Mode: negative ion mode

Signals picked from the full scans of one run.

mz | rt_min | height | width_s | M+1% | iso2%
88.988 | 12.29 | 3.1e6 | 8 | - | -
191.020 | 12.39 | 9.9e6 | 17 | 7 | 1
94.981 | 12.39 | 2.4e6 | 35 | - | -
338.990 | 12.39 | 1.1e6 | 19 | 7 | -
111.009 | 12.42 | 1.1e6 | 85 | 6 | -
481.978 | 12.49 | 8.3e5 | 17 | 11 | 4
360.058 | 12.60 | 6.9e5 | 22 | - | -
147.030 | 12.62 | 6.3e5 | 50 | - | -
175.025 | 12.65 | 1.5e7 | 45 | - | -
304.079 | 12.65 | 8.5e6 | 14 | - | -
247.010 | 12.65 | 1.9e6 | 13 | 8 | 2
381.049 | 12.65 | 7.1e5 | 13 | 14 | -
117.020 | 12.65 | 7.1e5 | 53 | - | -
326.062 | 12.65 | 6.4e5 | 15 | - | -
286.069 | 12.69 | 1.5e6 | 14 | - | -
305.083 | 12.70 | 9.6e5 | 12 | 12 | 2
390.069 | 12.72 | 1.6e6 | 14 | 15 | 3
129.020 | 12.75 | 1.9e6 | 164 | - | -
173.010 | 12.80 | 2.0e6 | 62 | 7 | -
94.981 | 12.93 | 2.1e6 | 9 | - | -
94.981 | 13.09 | 2.1e6 | 11 | - | -
116.983 | 13.14 | 1.0e6 | 22 | - | -
521.984 | 13.16 | 1.5e6 | 20 | 11 | 3
543.952 | 13.16 | 8.2e5 | 21 | 27 | 16
94.981 | 13.22 | 2.0e6 | 5 | - | -
189.005 | 13.40 | 2.4e6 | 14 | 6 | 1
94.981 | 13.45 | 2.3e6 | 14 | - | -
94.981 | 13.66 | 2.2e6 | 6 | - | -
94.981 | 13.73 | 2.1e6 | 6 | - | -
127.004 | 13.79 | 1.7e6 | 19 | 6 | -
145.015 | 13.81 | 6.3e5 | 127 | 7 | -
320.063 | 13.94 | 2.1e6 | 12 | 12 | 2
302.053 | 13.94 | 7.6e5 | 12 | 12 | 2
175.025 | 14.04 | 4.5e6 | 62 | - | -
135.030 | 14.04 | 1.4e6 | 18 | - | -
173.010 | 14.04 | 1.3e6 | 60 | - | -
173.105 | 14.12 | 2.6e6 | 23 | 7 | -
94.981 | 14.14 | 2.2e6 | 23 | - | -
183.113 | 14.14 | 1.4e6 | 25 | - | -
135.030 | 14.40 | 1.2e6 | 22 | - | -
